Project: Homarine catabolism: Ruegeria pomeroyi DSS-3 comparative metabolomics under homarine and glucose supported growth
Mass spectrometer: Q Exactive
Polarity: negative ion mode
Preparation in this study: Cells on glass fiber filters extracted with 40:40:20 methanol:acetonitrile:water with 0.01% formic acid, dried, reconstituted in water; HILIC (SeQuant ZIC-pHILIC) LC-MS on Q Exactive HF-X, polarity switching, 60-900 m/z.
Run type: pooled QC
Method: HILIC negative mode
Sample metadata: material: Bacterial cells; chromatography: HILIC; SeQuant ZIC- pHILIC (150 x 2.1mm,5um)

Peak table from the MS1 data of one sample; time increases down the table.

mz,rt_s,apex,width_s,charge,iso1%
136.0505,124,1.1e5,2,-,-
148.0506,124,1.0e5,4,-,-
66.0085,124,9.5e4,1,-,-
99.0187,124,8.8e4,78,-,-
124.0505,124,8.3e4,8,-,-
95.0238,124,8.1e4,4,-,-
122.0348,124,7.7e4,4,-,-
61.0176,124,6.2e4,1,-,-
95.9789,124,3.2e5,18,-,-
82.0285,124,1.6e5,68,-,-
157.0509,124,8.2e4,5,-,-
154.0863,125,6.6e4,33,-,-
169.0078,125,2.6e5,4,-,-
116.9273,125,2.3e5,12,-,-
98.0235,127,9.0e4,168,-,-
115.0389,127,7.6e4,6,-,-
61.0167,127,7.1e4,1,-,-
162.9020,127,8.2e4,11,-,-
96.9762,128,2.4e5,7,-,-
149.0758,128,1.2e5,2,-,-
237.1241,130,2.6e5,128,1,16
100.9448,130,2.0e5,13,-,-
122.0348,130,6.0e4,4,-,-
61.0169,130,1.4e5,2,-,-
130.0399,130,1.2e5,1,-,-
136.0505,130,8.4e4,9,-,-
118.0398,130,8.2e4,4,-,-
147.0666,130,8.3e4,1,-,-
61.0166,131,9.4e4,1,-,-
103.0388,131,2.7e5,4,1,7
151.0915,131,9.0e4,6,-,-
203.0555,132,1.1e5,4,1,12
137.0757,132,1.0e5,2,-,-
109.0094,132,1.3e5,3,-,-
143.0703,133,7.9e4,4,-,-
92.0204,133,7.8e4,3,-,-
265.1291,133,1.8e5,3,1,12
136.0695,134,1.8e5,3,-,-
74.9895,134,1.3e5,3,-,-
171.0234,134,1.1e5,3,-,-
159.1017,134,9.6e4,3,-,-
173.0447,134,8.7e4,3,-,-
152.9853,134,7.2e4,3,-,-
95.9789,134,3.4e5,9,-,-
137.0757,134,2.3e5,3,1,13
312.1703,134,1.4e5,3,-,-
143.0339,134,1.3e5,3,-,-
215.0994,134,2.1e5,3,2,29
245.0664,134,1.6e5,3,1,15
117.0545,134,1.5e5,2,-,-
211.0276,134,8.1e4,2,-,-
99.0075,134,6.7e4,3,-,-
128.0341,134,6.6e4,28,-,-
188.0921,134,3.8e5,2,1,9
140.0093,134,1.6e5,3,-,-
129.0545,134,1.4e5,3,-,-
96.9588,135,3.3e5,4,-,-
221.0803,135,7.2e4,3,-,-
96.9761,136,2.3e5,2,-,-
215.0555,136,1.1e5,4,-,-
122.0348,136,7.2e4,2,-,-
116.9273,136,2.1e5,2,-,-
61.0166,137,1.7e5,2,-,-
96.9588,137,2.3e5,1,-,-
85.0282,138,2.3e5,8,-,-
116.9273,138,2.2e5,2,-,-
61.0169,138,2.0e5,1,-,-
169.0974,138,6.2e4,31,-,-
240.8703,138,6.0e4,11,-,-
61.0166,138,1.6e5,2,-,-
136.0505,140,8.6e4,4,-,-
133.0508,140,8.4e4,3,-,-
131.0352,140,7.1e4,3,-,-
147.0666,140,6.1e4,3,-,-
61.0167,141,6.0e4,1,-,-
100.9843,142,5.9e4,111,-,-
61.0172,143,6.2e4,3,-,-
61.0166,143,1.2e5,2,-,-
96.9762,143,2.7e5,7,-,-
96.9588,144,2.9e5,3,-,-
96.9761,145,2.5e5,3,-,-
96.9761,148,2.7e5,1,-,-
121.0283,150,1.2e5,12,-,-
95.0238,150,6.8e4,8,-,-
116.9273,151,1.8e5,1,-,-
194.9052,151,1.3e5,74,-,-
132.0556,151,2.8e5,2,1,9
121.0507,151,1.3e5,2,-,-
130.0399,151,1.2e5,5,-,-
133.0509,151,1.1e5,2,-,-
131.0352,151,1.0e5,1,-,-
163.0616,151,9.3e4,2,-,-
157.0509,151,8.1e4,1,-,-
186.0776,151,7.7e4,2,-,-
91.0289,151,2.9e5,6,1,6
92.0241,151,1.9e5,2,-,-
120.0555,151,1.8e5,2,-,-
145.0510,151,1.6e5,5,-,-
110.0347,151,1.1e5,3,-,-
118.0398,151,9.6e4,5,-,-
171.0666,151,8.6e4,2,-,-
159.0667,151,7.8e4,2,-,-
108.0554,151,6.4e4,2,-,-
147.0665,152,8.3e4,1,-,-
91.0289,154,2.7e5,2,-,-
65.0132,154,1.8e5,2,-,-
133.0509,154,9.3e4,3,-,-
107.0238,154,7.2e4,4,-,-
61.0167,154,1.2e5,2,-,-
116.9273,155,1.8e5,3,-,-
96.9761,155,2.9e5,7,-,-
61.0167,156,1.5e5,2,-,-
96.9761,157,2.8e5,2,-,-
61.0169,157,7.0e4,1,-,-
116.9273,159,1.8e5,3,-,-
82.0400,161,2.1e5,2,-,-
96.9761,161,3.1e5,7,-,-
107.0431,161,1.0e5,5,-,-
61.0164,165,1.3e5,1,-,-
82.0479,165,6.1e4,55,-,-
61.0170,166,1.2e5,2,-,-
96.9761,166,3.2e5,4,-,-
61.0167,168,1.5e5,4,-,-
131.0352,168,9.0e4,1,-,-
159.0666,168,7.6e4,1,-,-
100.0391,168,6.8e4,35,-,-
122.0348,168,5.9e4,8,-,-
141.0002,169,6.0e4,25,-,-
96.9761,169,3.1e5,2,-,-
214.0801,169,1.1e5,21,-,-
100.9448,169,1.3e5,8,-,-
125.0345,170,6.6e4,11,-,-
235.1210,171,1.1e5,379,-,-
61.0015,171,8.4e4,2,-,-
61.0166,171,6.9e4,1,-,-
171.0667,171,9.8e4,3,-,-
157.0510,171,9.0e4,3,-,-
86.0235,172,1.6e5,105,-,-
61.0166,172,9.0e4,3,-,-
116.9273,174,1.7e5,16,-,-
61.0167,174,6.0e4,1,-,-
96.9762,175,3.3e5,7,-,-
96.9588,175,8.1e4,8,-,-
91.0289,176,3.6e5,3,-,-
120.0555,176,2.5e5,2,-,-
121.0508,176,2.4e5,1,-,-
145.0510,176,2.3e5,1,-,-
118.0399,176,2.2e5,1,-,-
133.0509,176,2.2e5,1,-,-
134.0349,176,1.8e5,1,-,-
147.0666,176,1.7e5,1,1,10
148.0506,176,1.7e5,1,-,-
105.0445,176,1.5e5,6,-,-
131.0352,176,1.5e5,1,-,-
163.0616,176,1.4e5,1,-,-
171.0667,176,1.4e5,1,-,-
130.0399,176,1.3e5,2,-,-
157.0509,176,1.2e5,1,-,-
123.0552,176,1.2e5,7,-,-
150.0663,176,1.2e5,2,-,-
122.0348,176,1.1e5,1,-,-
135.0665,176,1.0e5,1,-,-
124.0505,176,1.0e5,3,-,-
175.0616,176,9.3e4,1,-,-
108.0555,176,9.2e4,1,-,-
186.0777,176,8.8e4,1,-,-
162.0664,176,7.9e4,1,-,-
146.0714,176,7.0e4,1,-,-
90.0085,176,6.9e4,2,-,-
173.0823,176,6.7e4,2,-,-
119.0239,176,6.3e4,2,-,-
177.0772,176,6.3e4,1,-,-
92.0241,176,1.9e5,17,-,-
136.0505,176,1.1e5,1,-,-
159.0666,176,9.4e4,1,-,-
61.0165,176,8.3e4,2,-,-
138.0662,176,7.9e4,1,-,-
95.0238,176,7.6e4,7,-,-
96.0554,176,6.5e4,1,-,-
82.0402,177,1.2e5,1,-,-
100.9448,177,1.4e5,13,-,-
61.0165,179,1.1e5,3,-,-
61.0006,180,1.1e5,18,-,-
101.0595,180,9.9e4,80,-,-
96.9762,181,3.3e5,5,-,-
91.0289,181,2.5e5,5,1,7
68.0129,181,1.4e5,5,-,-
122.0348,181,6.6e4,1,-,-
61.0168,181,1.1e5,5,-,-
96.9761,182,3.0e5,1,-,-
214.0802,183,9.6e4,11,-,-
199.1698,183,8.4e4,131,-,-
107.0432,184,1.1e5,8,-,-
133.0508,184,9.0e4,4,-,-
131.0352,184,7.6e4,7,-,-
171.0666,184,6.9e4,2,-,-
96.9761,184,3.3e5,2,-,-
130.0630,184,1.8e5,16,-,-
61.0168,185,1.1e5,4,-,-
233.0662,185,1.2e5,20,-,-
214.0810,185,8.0e4,2,-,-
96.9762,186,3.3e5,2,-,-
116.9273,186,1.7e5,10,-,-
61.0007,186,8.7e4,35,-,-
123.9009,186,8.3e4,39,-,-
82.0398,188,2.6e5,4,-,-
91.0289,188,2.9e5,4,-,-
61.0171,188,1.5e5,2,-,-
473.2822,188,7.9e4,92,-,-
96.9762,189,3.2e5,2,-,-
130.0399,191,1.3e5,3,-,-
122.0346,191,8.3e4,2,-,-
61.0166,192,1.4e5,2,-,-
96.9761,192,3.2e5,3,-,-
61.0169,193,1.1e5,1,-,-
96.9761,194,3.3e5,2,-,-
214.0797,195,8.1e4,15,-,-
61.0164,195,1.0e5,1,-,-
61.0167,197,1.4e5,3,-,-
116.9273,199,1.5e5,42,-,-
91.0289,201,2.3e5,6,1,7
147.0665,201,7.8e4,1,-,-
110.0347,201,7.6e4,3,-,-
114.9350,201,6.3e4,8,-,-
80.9639,201,1.4e5,201,-,-
61.0165,201,9.5e4,2,-,-
110.9745,203,2.9e5,5,-,-
158.0449,203,2.4e5,26,1,9
169.0689,204,8.5e4,18,-,-
96.9762,205,3.4e5,11,-,-
214.0800,205,8.6e4,44,-,-
61.0161,206,8.4e4,2,-,-
107.0350,207,3.1e5,1,1,7
110.0347,207,1.1e5,2,-,-
92.0241,209,1.9e5,3,-,-
136.0505,209,1.2e5,2,-,-
130.0399,209,1.1e5,4,-,-
66.0085,209,7.3e4,1,-,-
61.0166,210,6.4e4,5,-,-
61.0171,210,6.2e4,1,-,-
82.0479,211,6.2e4,118,-,-
84.9499,212,1.9e5,9,-,-
110.0347,212,9.2e4,6,-,-
115.0752,213,1.1e5,34,-,-
96.9762,214,3.6e5,13,-,-
123.9009,214,6.7e4,5,-,-
61.0166,214,1.2e5,2,-,-
78.9656,214,8.6e4,84,-,-
133.0509,215,1.1e5,2,-,-
171.0667,215,8.4e4,2,-,-
186.0777,215,6.0e4,3,-,-
91.0289,215,2.8e5,3,-,-
132.0556,215,2.7e5,6,-,-
120.0555,215,1.7e5,5,-,-
121.0508,215,1.4e5,2,-,-
130.0399,215,1.3e5,1,-,-
118.0398,215,1.1e5,2,-,-
147.0666,215,9.6e4,3,-,-
131.0353,215,9.2e4,5,-,-
157.0510,215,9.0e4,1,-,-
163.0616,215,8.9e4,3,-,-
114.9350,215,6.4e4,9,-,-
159.0666,216,7.4e4,3,-,-
115.0389,217,7.5e4,25,-,-
66.0085,218,6.3e4,2,-,-
61.0165,219,9.4e4,2,-,-
123.9008,220,7.7e4,4,-,-
168.9985,220,7.1e4,17,-,-
61.0169,220,1.1e5,2,-,-
96.9761,221,3.6e5,3,-,-
173.9566,221,1.3e5,109,-,-
61.1156,221,6.5e4,1,-,-
194.9392,221,8.7e4,113,-,-
87.0075,222,1.1e5,34,-,-
96.9835,222,1.0e5,93,-,-
133.0510,222,7.0e4,2,-,-
168.0658,223,8.9e4,14,-,-
61.0172,225,9.2e4,2,-,-
61.0163,226,1.1e5,1,-,-
101.0232,227,6.4e4,10,-,-
61.0163,229,7.3e4,1,-,-
136.0504,229,7.9e4,1,-,-
123.0552,229,7.3e4,6,-,-
163.0755,230,9.2e4,5,-,-
61.0168,230,9.1e4,2,-,-
66.0084,230,6.0e4,1,-,-
61.0166,231,1.4e5,3,-,-
101.0232,231,9.2e4,22,-,-
78.9656,231,7.6e4,10,-,-
105.0445,232,1.3e5,4,-,-
134.0348,232,1.1e5,2,-,-
65.9972,232,9.2e4,4,-,-
150.0662,232,8.7e4,4,-,-
147.0665,232,7.4e4,2,-,-
186.0776,232,6.3e4,2,-,-
61.0167,232,1.6e5,2,-,-
103.0388,232,2.2e5,5,-,-
123.9008,233,6.4e4,5,-,-
136.0505,233,1.0e5,2,-,-
118.0398,233,1.0e5,2,-,-
109.0395,234,3.7e5,6,1,5
91.0289,234,3.5e5,2,-,-
132.0556,234,2.8e5,3,-,-
82.0398,234,2.5e5,2,-,-
92.0241,234,2.2e5,2,-,-
65.0132,234,1.8e5,2,-,-
145.0509,234,1.8e5,2,-,-
120.0555,234,1.7e5,5,-,-
130.0399,234,1.4e5,4,-,-
121.0508,234,1.3e5,3,-,-
133.0509,234,1.2e5,2,-,-
61.0169,234,1.2e5,4,-,-
110.0347,234,1.2e5,2,-,-
131.0352,234,1.1e5,2,-,-
148.0506,234,1.1e5,2,-,-
123.0552,234,1.0e5,14,-,-
171.0665,234,8.9e4,3,-,-
124.0504,234,8.9e4,2,-,-
157.0510,234,8.4e4,2,-,-
122.0348,234,7.9e4,2,-,-
159.0667,234,7.7e4,2,-,-
95.0238,234,7.0e4,2,-,-
96.0554,234,6.8e4,2,-,-
93.0081,234,6.3e4,3,-,-
96.9835,234,9.6e4,2,-,-
163.0616,235,9.8e4,2,-,-
147.0665,235,8.8e4,1,-,-
111.0551,235,8.5e4,3,-,-
133.0509,235,8.5e4,1,-,-
66.0084,235,7.4e4,2,-,-
97.0394,235,6.5e4,4,-,-
138.0662,235,6.3e4,2,-,-
61.0168,238,1.3e5,2,-,-
310.9019,238,1.2e5,58,-,-
123.9008,238,8.0e4,5,-,-
174.9538,240,8.9e4,53,-,-
208.9340,240,7.5e4,75,-,-
61.0167,241,1.1e5,1,-,-
292.8913,241,9.1e4,36,-,-
232.9242,242,1.9e5,58,-,-
111.0187,242,7.6e4,14,-,-
61.0167,243,1.2e5,5,-,-
61.0173,246,8.0e4,1,-,-
121.0507,246,9.8e4,3,-,-
123.9008,246,7.7e4,4,-,-
132.0556,248,2.1e5,1,1,11
120.0555,248,1.4e5,1,-,-
105.0445,248,1.2e5,1,-,-
61.0163,248,1.0e5,1,-,-
133.0509,248,1.0e5,1,-,-
130.0399,248,9.2e4,1,-,-
171.0667,248,8.4e4,1,-,-
131.0352,248,8.0e4,1,-,-
163.0616,248,7.2e4,1,-,-
147.0666,248,7.0e4,1,-,-
159.0667,248,6.7e4,1,-,-
61.0168,248,1.1e5,2,-,-
107.0432,249,1.1e5,3,-,-
123.9008,250,9.5e4,3,-,-
61.0165,251,1.8e5,2,-,-
61.0169,252,1.6e5,1,-,-
105.0445,253,8.1e4,4,-,-
61.0165,253,1.0e5,1,-,-
141.0004,254,6.7e4,20,-,-
61.0168,255,8.5e4,1,-,-
131.0352,256,7.8e4,2,-,-
150.0663,256,7.8e4,2,-,-
96.9761,257,3.4e5,1,-,-
61.1153,257,6.6e4,4,-,-
214.0799,257,1.0e5,15,-,-
126.9038,257,1.0e5,5,-,-
88.0027,258,6.4e4,61,-,-
123.9009,259,8.1e4,9,-,-
96.9762,260,3.7e5,5,-,-
146.9649,260,2.5e5,21,-,-
132.0556,260,3.8e5,3,-,-
130.0399,260,1.7e5,3,-,-
133.0509,260,1.6e5,3,-,-
118.0398,260,1.6e5,1,-,-
131.0352,260,1.6e5,3,-,-
105.0445,260,1.5e5,10,-,-
147.0666,260,1.2e5,4,-,-
171.0666,260,1.2e5,1,-,-
61.0166,260,1.2e5,3,-,-
159.0667,260,1.1e5,4,-,-
186.0777,260,1.1e5,2,-,-
157.0509,260,1.0e5,4,-,-
126.9039,260,9.5e4,6,-,-
214.0800,260,9.1e4,11,-,-
175.0617,260,6.7e4,3,-,-
119.0603,260,6.3e4,2,-,-
63.9913,260,1.2e5,20,-,-
148.0506,261,9.3e4,3,-,-
90.0085,261,8.9e4,1,-,-
93.0082,261,6.8e4,2,-,-
108.0191,261,6.4e4,3,-,-
66.0084,261,6.1e4,9,-,-
91.0289,261,3.0e5,15,-,-
82.0398,261,2.6e5,3,-,-
65.0132,261,2.4e5,3,-,-
